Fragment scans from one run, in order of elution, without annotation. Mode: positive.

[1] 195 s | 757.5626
mass_to_charge = [184.0712, 413.2672, 423.4261, 697.5343, 757.5557]
I = [6, 100, 2, 4, 34]

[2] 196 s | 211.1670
mass_to_charge = [53.0429, 69.0714, 88.1142, 105.0298, 109.1006, 119.0853, 127.0513, 149.0594, 169.0953, 169.1068, 175.1418, 183.1149, 193.1469, 211.1674]
I = [7, 8, 80, 52, 11, 22, 45, 98, 92, 26, 100, 55, 42, 73]

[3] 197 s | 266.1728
mass_to_charge = [84.0810, 84.0963, 88.1155, 123.0202, 123.0569, 140.0475, 165.1152, 182.0921, 183.1111, 224.1035, 231.1169]
I = [20, 15, 5, 25, 31, 20, 14, 45, 15, 100, 34]

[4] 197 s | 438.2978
mass_to_charge = [113.0013, 169.0259, 239.1514, 421.2730, 438.2978]
I = [13, 73, 3, 100, 25]

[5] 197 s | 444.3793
mass_to_charge = [59.0634, 59.0836, 311.2957, 315.1779, 324.2341, 427.3050, 427.3762, 444.3807]
I = [35, 1, 2, 2, 2, 4, 1, 100]

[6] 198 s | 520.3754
mass_to_charge = [100.1128, 216.1360, 231.1494, 258.1864, 375.2145, 377.2176, 418.2646, 419.2271, 433.2862, 503.3040, 503.3355, 520.3754]
I = [16, 3, 3, 2, 5, 4, 3, 4, 100, 4, 2, 65]

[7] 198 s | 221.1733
mass_to_charge = [59.0648, 98.9831, 100.9694, 100.9786, 102.9733, 137.0974, 143.0173, 143.0569, 161.0985, 179.0545, 203.0763, 203.1222]
I = [17, 16, 11, 5, 22, 9, 32, 32, 7, 51, 100, 69]

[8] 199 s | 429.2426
mass_to_charge = [59.0618, 102.1280, 272.1613, 383.3397, 429.2471]
I = [4, 6, 7, 8, 100]

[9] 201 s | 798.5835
mass_to_charge = [149.0243, 167.0347, 221.1735, 250.1727, 261.1511, 266.1730, 279.1581, 362.3041, 391.2856, 408.3102, 413.2448, 413.2678, 738.4158, 780.5026, 798.5772]
I = [21, 8, 3, 3, 3, 4, 10, 4, 100, 12, 3, 9, 2, 6, 29]

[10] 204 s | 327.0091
mass_to_charge = [88.1199, 89.1154, 98.9866, 100.1109, 137.0242, 152.0644, 168.0567, 174.9909, 175.0140, 215.0262, 215.0716, 229.1060, 233.0328, 240.1255, 240.1649, 251.0014, 251.0453, 310.1631, 310.1804, 327.0067]
I = [6, 10, 92, 6, 7, 45, 15, 76, 8, 33, 69, 3, 10, 7, 7, 85, 35, 11, 11, 100]

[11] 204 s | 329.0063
mass_to_charge = [59.0614, 80.9870, 88.1116, 98.9847, 102.1313, 162.9317, 174.9930, 176.9900, 176.9966, 251.0045, 252.9935, 269.1010, 284.1766, 329.0030]
I = [5, 4, 4, 100, 6, 8, 44, 9, 4, 20, 44, 5, 3, 33]

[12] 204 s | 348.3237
mass_to_charge = [86.0995, 88.1129, 95.0943, 98.9854, 113.0568, 113.0654, 121.1070, 123.0759, 129.0530, 154.1201, 175.0013, 176.9909, 238.2167, 253.0027, 254.9925, 265.1104, 313.2305, 330.9847, 331.0064, 331.2916, 348.3258]
I = [3, 4, 2, 21, 4, 5, 2, 1, 3, 5, 6, 11, 1, 5, 7, 2, 4, 1, 34, 1, 100]

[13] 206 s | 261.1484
mass_to_charge = [54.9884, 98.9761, 99.9797, 119.0846, 139.0040, 140.0031, 141.0054, 158.9950, 159.0306, 160.0072, 160.0392, 200.0524, 200.9708, 201.0228, 201.0602, 201.1105, 201.1269, 219.1209, 244.1656]
I = [7, 100, 21, 6, 7, 59, 25, 25, 21, 11, 17, 5, 3, 3, 17, 12, 8, 9, 3]

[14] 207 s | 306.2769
mass_to_charge = [88.1129, 113.0589, 141.9414, 219.1787, 220.9760, 221.1249, 228.9661, 264.1427, 264.1691, 289.2576, 306.2798]
I = [44, 18, 5, 24, 6, 2, 11, 2, 12, 7, 100]

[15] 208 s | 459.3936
mass_to_charge = [59.0615, 69.0506, 157.0372, 399.2975, 424.3489, 459.3992]
I = [23, 3, 5, 20, 4, 100]

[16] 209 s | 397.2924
mass_to_charge = [88.1149, 102.1298, 155.0300, 155.0445, 165.1062, 173.0417, 216.9493, 227.1480, 228.2704, 235.8806, 239.1412, 256.9765, 270.1497, 276.9561, 285.1666, 296.1649, 296.1982, 310.1767, 314.1417, 336.9766, 337.2331, 338.9602, 379.3117, 397.2931]
I = [4, 2, 7, 1, 2, 15, 3, 1, 2, 2, 2, 4, 1, 10, 20, 1, 1, 1, 2, 6, 3, 2, 2, 100]

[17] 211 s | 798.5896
mass_to_charge = [113.1342, 149.0234, 167.0336, 261.1476, 279.1586, 391.2829, 408.3057, 798.5851]
I = [2, 20, 5, 3, 9, 100, 2, 12]

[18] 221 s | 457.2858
mass_to_charge = [88.1129, 155.0330, 173.0426, 285.1684, 323.2256, 337.2418, 397.2934, 416.2807, 440.3678, 457.2893]
I = [3, 6, 8, 14, 15, 6, 100, 6, 2, 26]

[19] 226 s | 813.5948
mass_to_charge = [184.0728, 301.1402, 413.2653, 490.3764, 628.5378, 795.6769]
I = [19, 3, 100, 2, 4, 2]

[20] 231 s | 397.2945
mass_to_charge = [59.0680, 81.0752, 84.0768, 88.1155, 100.1116, 102.1266, 127.0863, 155.0318, 173.0412, 216.9540, 231.1881, 240.1405, 242.1833, 243.1353, 245.2248, 256.9614, 276.9542, 285.1672, 292.9355, 296.2134, 303.1798, 335.0047, 336.9684, 337.0461, 337.1166, 337.3000, 337.3332, 338.9585, 361.2797, 379.3067, 379.3401, 380.1748, 380.3303, 397.2925]
I = [1, 1, 1, 2, 1, 1, 1, 16, 17, 1, 1, 1, 1, 1, 1, 2, 1, 18, 1, 2, 1, 1, 1, 1, 1, 1, 1, 1, 1, 1, 2, 1, 1, 100]

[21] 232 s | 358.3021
mass_to_charge = [88.1111, 152.0606, 229.0429, 233.0410, 247.0561, 256.9625, 341.0930]
I = [2, 2, 5, 3, 5, 19, 100]

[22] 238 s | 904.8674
mass_to_charge = [767.2908, 768.2943, 769.2970, 809.3292, 885.3648, 886.3718, 887.3737, 888.3735, 904.8681]
I = [2, 2, 6, 6, 26, 6, 100, 27, 7]

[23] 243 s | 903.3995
mass_to_charge = [649.2111, 650.2148, 689.2416, 690.2459, 767.2899, 768.2917, 807.3208, 808.3239, 885.3672, 886.3692, 887.3710, 888.3273, 903.3966]
I = [3, 4, 3, 5, 5, 12, 3, 10, 22, 100, 26, 3, 12]

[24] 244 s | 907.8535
mass_to_charge = [890.3859, 907.8470]
I = [18, 100]

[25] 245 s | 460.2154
mass_to_charge = [83.0491, 91.0565, 119.0866, 128.0637, 165.0687, 239.0404, 256.9579, 279.0837, 317.0912, 337.0149, 377.0353, 377.0591, 425.3612, 425.3811, 443.3815, 453.0885, 455.1127, 460.2159]
I = [2, 22, 43, 1, 1, 14, 4, 17, 2, 4, 10, 21, 12, 16, 12, 10, 10, 100]

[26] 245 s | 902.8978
mass_to_charge = [649.2119, 689.2440, 767.2910, 768.2936, 807.3227, 808.3247, 885.3668, 886.3697, 887.3715, 902.8969]
I = [3, 4, 10, 7, 7, 5, 100, 97, 4, 4]

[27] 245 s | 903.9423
mass_to_charge = [650.2125, 690.2455, 767.2845, 768.2934, 769.2938, 808.3252, 809.3233, 885.3676, 886.3713, 887.3738, 888.3778]
I = [2, 3, 3, 9, 5, 6, 4, 13, 100, 92, 10]

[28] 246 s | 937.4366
mass_to_charge = [767.2939, 885.3625, 886.3770, 886.4042, 902.3949, 907.3350, 937.4281]
I = [6, 100, 7, 3, 17, 2, 5]

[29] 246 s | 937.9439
mass_to_charge = [88.1127, 547.4771, 689.2532, 690.2482, 767.2815, 768.2927, 807.3160, 807.3384, 808.3262, 885.3677, 886.3727, 887.3890, 902.3900, 902.4327, 903.3945, 903.4269, 937.9398]
I = [3, 3, 4, 3, 8, 7, 5, 2, 4, 98, 100, 5, 18, 2, 9, 3, 7]

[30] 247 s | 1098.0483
mass_to_charge = [392.3006, 767.2928, 807.3270, 885.3661, 886.3718, 887.3823, 902.3905, 902.8920, 903.4045, 908.3776]
I = [2, 3, 3, 100, 71, 4, 15, 6, 12, 2]

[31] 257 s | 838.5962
mass_to_charge = [88.1120, 104.1055, 184.0722, 489.4585, 602.3927, 603.4254, 653.5302, 653.5577, 655.5583, 655.6270, 673.2704, 697.4967, 776.3674, 776.4035, 778.2856, 778.3522, 778.3772, 778.4327, 778.8547, 820.5819, 838.5906]
I = [1, 1, 13, 2, 1, 2, 2, 2, 1, 2, 1, 1, 2, 1, 1, 2, 1, 1, 1, 15, 100]

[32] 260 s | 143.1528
mass_to_charge = [59.0639, 60.0477, 84.0823, 101.1096, 101.9548, 102.0916, 125.1071, 143.1557]
I = [12, 2, 8, 14, 1, 3, 3, 100]

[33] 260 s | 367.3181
mass_to_charge = [59.0654, 88.1135, 102.1269, 187.1502, 201.0509, 202.0482, 238.1574, 263.0136, 266.1486, 279.1037, 280.0984, 280.1646, 280.2007, 349.2516, 367.3191]
I = [1, 8, 2, 1, 2, 2, 3, 2, 4, 2, 20, 4, 4, 3, 100]

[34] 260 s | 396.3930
mass_to_charge = [59.0633, 84.0792, 88.1116, 88.1212, 102.1394, 183.1059, 185.1543, 252.1356, 284.1674, 295.1948, 295.2288, 338.3429, 378.2537, 379.3091, 396.3904]
I = [100, 5, 12, 7, 8, 14, 3, 16, 19, 22, 18, 14, 20, 15, 59]

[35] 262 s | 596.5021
mass_to_charge = [57.0752, 88.1086, 89.0623, 97.1126, 102.1262, 102.1401, 121.1042, 133.0853, 173.1263, 177.1111, 184.0794, 263.2369, 376.2853, 413.2707, 489.0771, 534.3002, 543.4659, 579.4643, 579.4896, 596.5064]
I = [4, 2, 4, 1, 1, 6, 1, 2, 2, 7, 4, 4, 2, 10, 4, 1, 6, 9, 33, 100]

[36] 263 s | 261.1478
mass_to_charge = [54.9885, 59.0701, 88.1090, 98.9779, 99.9797, 123.0767, 140.0047, 141.0056, 141.0425, 158.9979, 159.0307, 159.0405, 160.0028, 160.0332, 160.0465, 177.0628, 200.0156, 201.0265, 201.0616, 201.1010, 242.8883]
I = [11, 6, 3, 93, 52, 8, 87, 42, 33, 100, 7, 9, 19, 21, 38, 5, 16, 92, 53, 16, 6]

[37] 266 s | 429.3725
mass_to_charge = [59.0623, 85.0277, 88.1135, 89.1108, 102.1303, 103.1337, 135.1145, 137.1306, 142.0804, 175.1160, 281.0189, 383.3361, 394.1877, 411.3508, 411.3708, 411.3923, 429.3743]
I = [1, 2, 7, 1, 2, 2, 1, 1, 2, 1, 2, 2, 3, 4, 3, 2, 100]

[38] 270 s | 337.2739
mass_to_charge = [84.0807, 84.0881, 169.0811, 191.1536, 194.0929, 201.0462, 210.0944, 210.1240, 216.9465, 236.1371, 254.1537, 258.9083, 277.1734, 279.0868, 295.2130, 319.2852, 337.2782]
I = [11, 4, 5, 17, 23, 52, 18, 24, 30, 25, 36, 13, 20, 27, 28, 22, 100]

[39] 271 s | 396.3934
mass_to_charge = [59.0631, 295.1861, 338.3403, 338.3610, 396.3947]
I = [100, 3, 10, 4, 89]

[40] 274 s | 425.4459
mass_to_charge = [88.0786, 88.1138, 102.1309, 149.0241, 177.1239, 239.1512, 240.1519, 324.3210, 326.2934, 338.2140, 365.3175, 408.3583, 425.4486]
I = [6, 100, 4, 2, 2, 4, 6, 3, 4, 2, 3, 2, 37]

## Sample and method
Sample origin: Mus musculus
Study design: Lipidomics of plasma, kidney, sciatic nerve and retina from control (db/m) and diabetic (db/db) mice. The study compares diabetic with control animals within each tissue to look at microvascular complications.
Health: control
Enos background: +/+
Genotype: db/m
Material: sciatic nerve
Study: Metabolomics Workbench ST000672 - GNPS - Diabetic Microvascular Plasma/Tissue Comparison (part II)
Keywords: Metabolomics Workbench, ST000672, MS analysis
